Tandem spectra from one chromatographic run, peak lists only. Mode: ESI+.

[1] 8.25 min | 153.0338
56.9650;49 / 70.9804;80 / 84.9597;999 / 88.9526;336 / 88.9906;32 / 93.0129;28 / 102.9702;113 / 104.9481;52 / 106.9634;89 / 111.0233;151 / 116.9857;42 / 120.9796;26 / 121.0094;28 / 125.0389;100 / 134.9968;24 / 139.0194;40 / 153.0321;23

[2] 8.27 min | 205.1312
83.9292;25 / 84.9597;39 / 96.9623;37 / 127.9561;39 / 144.9920;22 / 145.9667;89 / 158.9643;49 / 159.0142;33 / 159.9454;35 / 163.0027;28 / 163.0325;56 / 163.9774;69 / 164.0402;999 / 165.0439;66 / 172.9836;34 / 176.9795;29 / 177.9565;166 / 190.9961;281 / 191.9705;124 / 205.1299;173

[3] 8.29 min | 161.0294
80.9449;44 / 88.0218;55 / 96.9376;246 / 98.9577;46 / 113.0186;144 / 114.9482;163 / 115.0146;999 / 116.9658;120 / 119.0187;68 / 127.0345;436 / 129.0303;921 / 130.9816;68 / 132.9579;225 / 132.9783;48 / 133.0252;189 / 133.0643;70 / 144.9982;53 / 146.9736;154 / 146.9938;273 / 147.0188;106 / 147.0415;109 / 159.0133;403

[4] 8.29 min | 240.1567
84.9596;64 / 89.9397;32 / 104.9629;27 / 145.0634;26 / 159.0658;45 / 177.0887;320 / 181.0481;123 / 181.9168;68 / 194.9232;30 / 199.9276;36 / 209.1145;799 / 212.0697;41 / 226.9517;75 / 240.1596;999

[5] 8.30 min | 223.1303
84.9596;166 / 90.9481;40 / 102.9711;32 / 105.9352;39 / 123.9456;25 / 127.9555;32 / 144.9826;24 / 145.9658;96 / 149.9625;57 / 162.9989;73 / 163.0294;52 / 163.0761;27 / 163.9766;105 / 165.9570;28 / 177.9645;152 / 177.9958;63 / 191.0237;63 / 191.1040;655 / 191.9814;33 / 195.9780;47 / 208.9571;30 / 223.1323;999

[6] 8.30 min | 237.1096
84.9592;85 / 90.9758;75 / 123.0412;221 / 144.9903;32 / 163.0007;76 / 174.9530;193 / 178.9488;36 / 188.9677;71 / 190.9479;85 / 190.9944;223 / 192.9263;39 / 192.9639;682 / 193.9631;60 / 204.9626;339 / 205.0096;174 / 206.9800;244 / 208.9590;209 / 218.9801;91 / 222.9744;999 / 223.0250;49 / 223.9760;100 / 237.1071;661

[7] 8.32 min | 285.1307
84.9597;517 / 102.9706;40 / 123.0425;82 / 139.0372;45 / 155.0027;158 / 155.0374;60 / 173.0128;210 / 173.0480;55 / 183.0348;52 / 201.0451;48 / 207.0693;33 / 225.0807;124 / 238.9469;82 / 242.9299;110 / 243.0919;49 / 253.0739;999 / 254.0776;35 / 256.8869;58 / 260.9398;35 / 271.0844;595 / 272.0890;35 / 285.1316;617

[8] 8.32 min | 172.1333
80.9451;50 / 96.9626;33 / 98.9555;24 / 112.9673;26 / 116.9660;100 / 130.9817;122 / 131.9529;22 / 141.0022;24 / 144.9973;79 / 156.9973;65 / 158.0170;138 / 159.0129;999 / 159.9842;20

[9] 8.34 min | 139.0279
56.9649;29 / 65.9781;29 / 74.0964;999 / 74.9309;32 / 84.9595;242 / 88.9525;475 / 90.9522;55 / 93.0702;45 / 96.0784;62 / 97.0075;42 / 97.0642;30 / 102.9705;60 / 106.9627;77 / 111.0229;215 / 111.0797;32 / 112.9671;38 / 114.0887;184 / 121.0398;31 / 125.0391;282

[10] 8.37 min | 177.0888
84.9596;999 / 98.9866;128 / 100.9582;70 / 101.9858;21 / 102.9701;97 / 116.9978;62 / 135.0083;21 / 144.9929;101 / 163.0024;93

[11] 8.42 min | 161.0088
88.0218;59 / 96.9374;276 / 113.0188;175 / 114.9482;154 / 115.0144;999 / 116.9655;109 / 119.0185;76 / 119.0325;52 / 121.9508;46 / 127.0344;447 / 129.0302;932 / 130.9819;63 / 132.9582;262 / 133.0247;208 / 133.0626;65 / 144.9979;48 / 146.9734;161 / 146.9935;277 / 147.0187;114 / 147.0412;91 / 159.0130;436 / 161.0099;86

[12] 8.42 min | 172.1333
80.9450;49 / 96.9626;34 / 98.9555;23 / 112.9670;25 / 116.9660;98 / 130.9816;122 / 141.0021;21 / 144.9973;78 / 156.9972;60 / 158.0170;137 / 159.0128;999

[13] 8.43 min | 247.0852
84.9596;395 / 147.0326;131 / 158.9282;300 / 176.9366;110 / 182.9014;107 / 183.9110;67 / 184.9116;149 / 186.9233;120 / 187.0271;56 / 189.0153;69 / 191.0586;168 / 200.9447;117 / 202.9203;74 / 204.9341;243 / 214.9173;70 / 218.9519;113 / 219.0245;132 / 219.0882;75 / 222.9406;80 / 232.9272;615 / 233.0337;113 / 247.0833;999

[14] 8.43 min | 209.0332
84.9596;999 / 98.9865;66 / 100.9583;22 / 102.9702;155 / 116.9999;37 / 120.9806;44 / 144.9943;131 / 149.0121;29 / 163.0000;348 / 177.0106;47 / 177.0870;30 / 181.0062;37

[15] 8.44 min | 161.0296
80.9452;45 / 88.0215;51 / 96.9376;213 / 103.9397;52 / 113.0186;147 / 114.9482;159 / 115.0144;999 / 116.9659;105 / 117.0696;73 / 119.0190;75 / 127.0345;434 / 129.0301;874 / 130.9815;71 / 132.9582;237 / 133.0248;192 / 133.0637;68 / 144.9982;49 / 146.9734;154 / 146.9935;274 / 147.0174;122 / 147.0444;111 / 159.0130;393

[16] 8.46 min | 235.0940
56.9652;30 / 57.0698;23 / 84.9589;68 / 100.9904;72 / 119.0009;73 / 145.0169;73 / 163.0277;227 / 179.1049;63 / 181.0356;52 / 189.0082;31 / 189.0430;249 / 190.9695;40 / 191.9674;32 / 202.9735;34 / 203.0214;40 / 203.0607;26 / 207.0544;530 / 220.9824;88 / 221.0728;29 / 221.9766;62 / 225.0643;25 / 235.0920;999

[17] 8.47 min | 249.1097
84.9591;89 / 161.0944;28 / 174.9016;27 / 186.9742;62 / 191.0663;79 / 192.9116;38 / 202.8956;31 / 203.0213;91 / 203.0624;35 / 203.1021;130 / 204.9833;145 / 205.9826;81 / 216.9851;59 / 217.9840;31 / 220.9042;104 / 221.0324;46 / 231.1009;28 / 234.9520;99 / 234.9960;80 / 235.0424;34 / 235.9934;64 / 249.1077;999

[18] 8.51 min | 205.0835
84.9597;45 / 96.9628;32 / 102.9479;15 / 127.9561;28 / 140.9527;21 / 144.9916;19 / 145.9667;80 / 158.9646;44 / 159.0144;30 / 159.9451;28 / 163.0020;29 / 163.0315;127 / 163.9774;77 / 164.0401;423 / 165.0468;40 / 172.9852;34 / 175.0018;15 / 176.9800;24 / 177.9567;147 / 190.9960;292 / 191.9711;131 / 205.0798;999

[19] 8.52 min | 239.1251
53.9215;26 / 57.8953;28 / 84.9597;96 / 90.9768;41 / 121.0640;38 / 165.0875;70 / 181.0839;49 / 181.9158;72 / 192.9977;44 / 194.9598;122 / 199.9266;41 / 206.9647;63 / 207.0992;89 / 210.9577;31 / 211.0654;49 / 220.8626;26 / 221.1157;67 / 224.9737;233 / 239.1288;999

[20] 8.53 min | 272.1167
222.0800;31 / 240.0903;310 / 258.1009;999 / 258.8966;21 / 272.1152;69

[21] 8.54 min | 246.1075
55.9342;47 / 84.9597;89 / 158.9282;69 / 167.9165;29 / 168.9250;64 / 176.9371;40 / 182.9013;43 / 183.9121;730 / 184.1688;29 / 185.9278;84 / 186.9343;63 / 199.9433;233 / 200.9476;28 / 201.9226;382 / 203.9382;157 / 204.9348;56 / 213.9595;225 / 217.9539;441 / 219.9323;105 / 231.9697;231 / 232.9272;162 / 246.1068;999

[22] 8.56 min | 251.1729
84.9600;16 / 98.9842;59 / 123.0418;16 / 163.0737;13 / 174.9542;25 / 176.9701;14 / 188.9691;130 / 189.9700;13 / 192.9647;54 / 204.9649;30 / 205.0125;42 / 206.9797;369 / 207.9795;35 / 218.9812;134 / 219.0246;14 / 219.9815;15 / 220.9966;24 / 222.9776;33 / 232.9263;12 / 236.9910;254 / 237.9904;33 / 251.1740;999

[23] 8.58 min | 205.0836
83.9297;38 / 84.9597;106 / 96.9623;95 / 127.9558;77 / 140.9528;52 / 144.9928;41 / 145.9668;220 / 158.9636;127 / 159.0136;84 / 159.9454;71 / 163.0021;77 / 163.0330;73 / 163.9775;181 / 164.0402;758 / 165.0461;51 / 172.9861;97 / 176.9799;66 / 177.9564;376 / 181.9879;38 / 190.9960;714 / 191.9711;331 / 205.0797;999

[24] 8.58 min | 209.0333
84.9597;999 / 98.9867;65 / 101.9863;20 / 102.9701;139 / 117.0000;37 / 120.9808;33 / 144.9906;123 / 149.0120;32 / 162.9989;306 / 177.0105;44 / 181.0063;38

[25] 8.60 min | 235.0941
56.9643;33 / 84.9587;85 / 100.9900;100 / 119.0002;113 / 145.0153;103 / 163.0276;335 / 179.1046;73 / 181.0376;43 / 188.9685;32 / 189.0087;38 / 189.0429;302 / 190.9672;53 / 191.9657;47 / 203.0197;30 / 207.0536;782 / 208.0551;29 / 220.1244;32 / 220.9025;35 / 220.9798;123 / 221.9769;66 / 225.0626;40 / 235.0907;999

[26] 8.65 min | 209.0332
84.9596;999 / 98.9865;65 / 100.9585;22 / 102.9701;133 / 117.0006;29 / 120.9805;30 / 144.9904;126 / 149.0123;30 / 162.9991;315 / 177.0104;47 / 181.0077;38

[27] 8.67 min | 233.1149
60.0807;26 / 84.9595;58 / 109.0047;55 / 156.9911;34 / 158.9285;21 / 171.0011;49 / 172.9491;44 / 175.0020;70 / 182.9053;28 / 186.9628;31 / 186.9984;45 / 187.0309;36 / 189.0173;153 / 190.9944;25 / 200.9804;24 / 201.0185;87 / 204.9653;39 / 205.0093;253 / 219.0274;515 / 219.1483;24 / 220.0300;26 / 233.1139;999

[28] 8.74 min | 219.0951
84.9598;66 / 156.9909;36 / 165.0478;152 / 172.9855;34 / 173.0151;27 / 175.0011;171 / 177.0473;31 / 187.0002;153 / 190.9943;170 / 191.0614;31 / 200.9242;24 / 203.1431;33 / 205.0111;999 / 206.0120;32 / 217.0186;40 / 219.0951;963

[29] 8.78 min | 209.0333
84.9596;999 / 98.9866;60 / 101.9859;21 / 102.9701;162 / 117.0000;37 / 120.9808;41 / 144.9904;119 / 149.0121;31 / 162.9987;292 / 177.0080;47 / 181.0067;43

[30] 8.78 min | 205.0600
83.9296;61 / 84.9595;153 / 96.9623;138 / 127.9555;92 / 140.9517;89 / 144.9593;61 / 144.9923;66 / 145.9663;297 / 158.9638;209 / 159.0134;118 / 159.9456;105 / 163.0028;121 / 163.0329;67 / 163.9767;260 / 164.0400;741 / 165.0459;51 / 172.9842;122 / 176.9789;79 / 177.9562;555 / 181.9883;60 / 190.9959;999 / 191.9707;472

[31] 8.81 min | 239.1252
84.9592;116 / 90.9773;35 / 104.9628;36 / 123.0413;59 / 157.0981;34 / 165.0874;151 / 176.9505;41 / 181.0825;49 / 181.9162;67 / 194.9611;125 / 206.9620;51 / 207.0981;94 / 208.1309;156 / 221.1158;39 / 224.9710;171 / 239.1286;999

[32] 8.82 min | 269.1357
84.9600;57 / 123.0405;44 / 205.0054;59 / 206.9829;78 / 210.8975;35 / 222.9024;64 / 222.9731;46 / 223.0132;561 / 224.0141;44 / 224.9925;159 / 237.0290;119 / 237.1073;35 / 240.9100;96 / 241.0236;471 / 242.0238;42 / 242.9552;36 / 243.0039;69 / 251.0067;260 / 254.9808;37 / 255.0391;91 / 256.9597;70 / 269.1364;999

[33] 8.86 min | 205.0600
83.9294;66 / 84.9597;179 / 96.9625;163 / 102.9484;65 / 127.9562;114 / 140.9529;105 / 144.9591;62 / 144.9927;58 / 145.9666;335 / 158.9638;216 / 159.0130;115 / 159.9456;99 / 163.0022;115 / 163.0327;54 / 163.9767;267 / 164.0402;684 / 172.9843;100 / 176.9802;79 / 177.9563;587 / 187.0015;51 / 190.9960;999 / 191.9708;469

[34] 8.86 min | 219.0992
84.9598;26 / 156.9901;21 / 163.0332;11 / 165.0479;128 / 172.9852;24 / 175.0021;56 / 177.0478;29 / 187.0005;91 / 189.0178;12 / 190.9951;78 / 191.0585;18 / 200.9247;15 / 203.1421;12 / 205.0118;443 / 205.0564;18 / 206.0137;27 / 219.0963;999

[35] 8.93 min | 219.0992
84.9597;68 / 156.9915;38 / 165.0475;52 / 172.9545;20 / 172.9864;32 / 173.0146;26 / 175.0017;161 / 176.9811;23 / 177.0486;28 / 178.0560;313 / 179.0510;44 / 187.0004;155 / 190.9570;23 / 190.9938;193 / 200.9256;21 / 203.1430;36 / 204.9425;22 / 205.0116;999 / 205.0562;24 / 206.0114;51 / 219.0961;620

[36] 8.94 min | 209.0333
73.0648;55 / 84.9597;999 / 98.9870;57 / 100.9584;21 / 101.0595;23 / 101.9866;21 / 102.0630;25 / 102.9702;138 / 116.9972;30 / 120.9810;35 / 144.9904;124 / 149.0124;26 / 162.9986;291 / 177.0081;50 / 181.0069;43 / 191.1043;65

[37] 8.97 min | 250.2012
59.0490;39 / 60.0810;343 / 84.9593;69 / 98.9844;119 / 101.0599;39 / 174.9543;44 / 188.9691;256 / 192.9650;86 / 204.9644;38 / 205.0048;172 / 205.9844;76 / 206.9799;801 / 207.0251;34 / 218.9812;216 / 220.9949;57 / 222.9660;37 / 223.0133;999 / 224.9921;353 / 235.9952;59 / 236.9889;391 / 241.0236;845 / 243.0025;183

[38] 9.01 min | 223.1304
84.9597;61 / 145.9674;39 / 149.9616;23 / 162.9944;21 / 163.9779;34 / 177.9650;73 / 191.0238;23 / 191.1041;999 / 192.1086;38 / 223.1322;594

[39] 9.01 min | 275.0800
73.0647;51 / 84.9599;23 / 128.9634;27 / 187.0050;88 / 211.0811;70 / 215.0617;29 / 225.0208;73 / 229.0921;260 / 233.0681;27 / 242.9344;29 / 243.0327;140 / 243.1065;35 / 247.1025;181 / 261.0432;999 / 261.1090;30 / 262.0493;47

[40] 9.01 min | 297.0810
130.9816;75 / 135.0806;35 / 209.0281;46 / 227.0381;78 / 233.0286;58 / 233.0774;23 / 237.0287;20 / 247.0440;67 / 251.0371;42 / 251.0873;133 / 252.9289;20 / 265.0549;762 / 266.0570;47 / 268.9595;23 / 283.0650;999 / 284.0679;50 / 297.0805;95

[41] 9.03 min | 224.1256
55.9350;189 / 72.9371;133 / 84.9594;166 / 90.9476;336 / 104.9508;207 / 105.9346;310 / 127.9561;257 / 132.9032;230 / 132.9586;169 / 145.9661;866 / 149.9599;438 / 159.9835;286 / 163.9765;989 / 167.9723;224 / 177.9636;999 / 177.9998;506 / 178.9640;208 / 181.9885;244 / 191.9785;212 / 192.1065;619 / 195.9778;285 / 210.9510;319

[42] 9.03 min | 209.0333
84.9596;999 / 98.9863;63 / 100.9588;24 / 102.9701;153 / 117.0000;32 / 120.9806;30 / 144.9903;113 / 149.0120;31 / 162.9984;302 / 177.0075;56 / 181.0070;44

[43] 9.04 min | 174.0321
80.9449;28 / 81.9449;42 / 98.9593;146 / 114.9640;74 / 116.9658;53 / 117.9660;72 / 118.0652;25 / 118.9630;35 / 130.9815;52 / 131.9816;102 / 132.0809;88 / 132.9782;46 / 142.0027;25 / 142.9490;24 / 145.9980;65 / 146.9946;31 / 157.9981;66 / 159.0150;115 / 160.0140;999 / 160.9645;45 / 161.0101;371 / 174.0317;53

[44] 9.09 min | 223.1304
74.9532;38 / 84.9595;236 / 90.9482;45 / 105.9349;73 / 127.9561;40 / 145.9670;165 / 149.0244;48 / 149.9615;79 / 159.9834;47 / 162.9946;80 / 163.0294;104 / 163.9766;194 / 167.9725;41 / 177.9645;243 / 177.9953;89 / 181.9894;50 / 191.0248;83 / 191.1040;800 / 191.9794;41 / 195.9778;55 / 208.9579;48 / 223.1324;999

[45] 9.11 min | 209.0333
84.9597;999 / 98.9864;52 / 101.9859;24 / 102.9703;158 / 117.0009;30 / 120.9810;36 / 144.9910;120 / 149.0116;31 / 162.9990;298 / 177.0083;54 / 181.0053;45

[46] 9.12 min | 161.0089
88.0216;46 / 96.9377;242 / 97.0050;41 / 111.1171;46 / 113.0188;160 / 114.9483;160 / 115.0145;999 / 116.9658;75 / 119.0188;67 / 127.0345;487 / 129.0303;960 / 130.9821;59 / 132.9585;242 / 133.0247;221 / 133.0634;70 / 144.9980;43 / 146.9735;185 / 146.9937;214 / 147.0182;110 / 147.0454;124 / 159.0130;332 / 161.0103;42

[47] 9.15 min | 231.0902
56.9648;191 / 84.9597;709 / 102.9699;103 / 129.0221;66 / 144.9941;67 / 147.0328;156 / 168.9749;148 / 169.0104;96 / 169.0941;63 / 173.0048;113 / 183.9125;82 / 184.9683;211 / 185.0074;162 / 187.0213;167 / 198.9846;514 / 199.0221;323 / 202.9714;77 / 203.0161;403 / 203.0954;225 / 217.0320;999 / 218.1263;114 / 221.1079;237

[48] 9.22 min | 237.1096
84.9587;105 / 90.9757;98 / 163.0001;52 / 163.0729;56 / 174.9537;185 / 177.0882;469 / 179.1046;50 / 188.9666;71 / 190.9506;72 / 190.9944;241 / 192.9639;597 / 193.9626;42 / 204.9626;286 / 205.0101;188 / 205.0817;43 / 206.9799;180 / 208.9598;205 / 218.9797;91 / 222.9743;895 / 223.9726;86 / 235.0911;81 / 237.1066;999

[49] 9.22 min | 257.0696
84.9599;289 / 182.9076;81 / 186.9379;70 / 198.9043;54 / 200.9189;144 / 204.9499;93 / 210.9500;262 / 211.0655;65 / 214.9338;139 / 216.9131;178 / 218.9297;73 / 224.9187;107 / 228.9592;114 / 229.0744;466 / 232.9447;50 / 234.9237;115 / 242.9285;999 / 242.9844;48 / 243.0458;141 / 243.9290;82 / 244.0507;145 / 247.0844;151

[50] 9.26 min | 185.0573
84.9597;67 / 88.9525;999 / 104.9484;66 / 106.9634;277 / 120.9786;101 / 124.9734;57 / 138.9892;125 / 152.9689;80

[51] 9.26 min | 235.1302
56.9650;14 / 84.9595;21 / 100.9911;24 / 119.0021;26 / 145.0173;27 / 163.0278;89 / 179.1071;18 / 181.0375;12 / 189.0090;10 / 189.0439;74 / 190.9730;9 / 191.9678;11 / 202.9798;11 / 203.0216;9 / 206.9793;12 / 207.0552;181 / 220.1385;8 / 220.9823;24 / 221.0303;10 / 221.9804;19 / 225.0456;9 / 235.1311;999

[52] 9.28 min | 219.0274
84.9598;57 / 156.9912;39 / 172.9855;36 / 173.0136;30 / 175.0007;165 / 178.0189;36 / 187.0000;147 / 190.9940;161 / 191.0601;30 / 200.9266;21 / 203.1405;24 / 205.0114;999 / 205.0567;25 / 206.0113;25 / 219.0266;99

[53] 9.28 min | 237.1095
84.9597;110 / 90.9768;114 / 123.0422;83 / 144.9920;41 / 163.0027;51 / 174.9531;151 / 177.0889;266 / 179.1044;57 / 188.9692;56 / 190.9519;83 / 190.9964;260 / 192.9638;628 / 193.9660;62 / 204.9649;305 / 205.0118;190 / 205.0823;41 / 206.9805;188 / 208.9595;243 / 209.0010;39 / 218.9796;78 / 222.9741;999 / 223.9734;116

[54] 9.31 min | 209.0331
84.9597;999 / 98.9867;63 / 100.9586;21 / 101.9865;20 / 102.9702;151 / 117.0003;33 / 120.9807;39 / 144.9904;112 / 149.0123;24 / 162.9989;306 / 177.0094;48 / 181.0062;40

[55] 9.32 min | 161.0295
88.0215;37 / 96.9375;207 / 97.0045;46 / 105.0028;33 / 113.0188;179 / 114.9481;153 / 115.0145;999 / 116.9654;78 / 119.0188;81 / 121.9506;30 / 127.0344;419 / 129.0301;926 / 130.9817;40 / 132.9581;208 / 133.0248;199 / 133.0632;55 / 137.0287;33 / 146.9735;159 / 146.9933;163 / 147.0178;104 / 147.0458;92 / 159.0129;276

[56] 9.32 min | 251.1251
98.9842;191 / 123.0416;103 / 153.0519;143 / 163.0724;71 / 174.9534;67 / 188.9688;360 / 192.9630;138 / 193.0607;47 / 195.0610;63 / 202.9849;48 / 204.9649;64 / 205.0110;207 / 206.9798;999 / 207.9806;84 / 218.9804;356 / 220.9956;77 / 222.9736;55 / 223.0148;94 / 236.9903;684 / 237.9899;65 / 241.0241;59 / 251.1248;839

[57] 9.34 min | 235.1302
56.9651;27 / 57.0700;26 / 84.9594;65 / 100.9906;68 / 119.0004;74 / 145.0175;52 / 163.0273;215 / 179.1060;38 / 181.0382;31 / 189.0089;26 / 189.0435;176 / 190.9692;21 / 191.9692;24 / 202.9722;19 / 207.0097;26 / 207.0536;492 / 220.9824;59 / 221.0297;26 / 221.0713;19 / 221.9787;45 / 225.0647;22 / 235.1301;999

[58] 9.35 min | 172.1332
80.9450;47 / 96.9625;42 / 98.9554;21 / 112.9671;25 / 116.9659;96 / 130.9816;123 / 141.0022;26 / 144.9972;75 / 156.9972;64 / 158.0169;145 / 159.0128;999

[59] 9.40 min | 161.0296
88.0212;48 / 96.9376;235 / 103.9394;40 / 113.0188;134 / 114.9486;143 / 115.0145;999 / 116.9661;70 / 119.0160;84 / 119.9511;44 / 121.9505;42 / 127.0346;424 / 129.0303;874 / 130.9814;49 / 132.9583;229 / 133.0247;216 / 133.0620;50 / 144.9981;35 / 146.9736;161 / 146.9936;160 / 147.0172;121 / 147.0418;105 / 159.0132;263

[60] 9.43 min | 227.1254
84.9596;458 / 90.9767;942 / 94.0265;171 / 102.9706;72 / 104.9481;63 / 130.9070;92 / 134.9585;110 / 134.9979;56 / 158.9642;134 / 166.0839;185 / 168.9264;80 / 180.9655;60 / 182.9899;205 / 184.9766;79 / 185.9269;77 / 186.9383;111 / 195.0994;558 / 203.9392;165 / 209.1164;250 / 212.9591;59 / 213.0026;141 / 227.1272;999

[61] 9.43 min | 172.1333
80.9450;50 / 96.9625;45 / 98.9553;22 / 112.9671;24 / 116.9660;100 / 130.9816;122 / 131.9531;21 / 141.0021;24 / 144.9973;73 / 156.9972;61 / 158.0170;140 / 159.0129;999

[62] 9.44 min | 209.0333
84.9597;999 / 98.9867;53 / 102.9702;148 / 116.9999;34 / 120.9809;38 / 144.9902;102 / 149.0110;28 / 162.9983;290 / 177.0081;52 / 181.0077;41

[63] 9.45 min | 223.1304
84.9595;213 / 90.9475;76 / 127.9563;68 / 145.9663;194 / 149.0231;41 / 149.9609;81 / 159.9837;46 / 162.9979;65 / 163.0289;86 / 163.9769;195 / 165.0898;87 / 167.9717;56 / 177.9635;229 / 177.9947;114 / 181.9894;65 / 191.0258;119 / 191.1042;412 / 191.9793;50 / 195.9772;81 / 205.1254;36 / 208.9551;38 / 223.1320;999

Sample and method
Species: Mus musculus
Mass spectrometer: Q Exactive HF
Study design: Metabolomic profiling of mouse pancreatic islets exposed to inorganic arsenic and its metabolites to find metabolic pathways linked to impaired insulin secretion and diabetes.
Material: pancreatic islets
Project: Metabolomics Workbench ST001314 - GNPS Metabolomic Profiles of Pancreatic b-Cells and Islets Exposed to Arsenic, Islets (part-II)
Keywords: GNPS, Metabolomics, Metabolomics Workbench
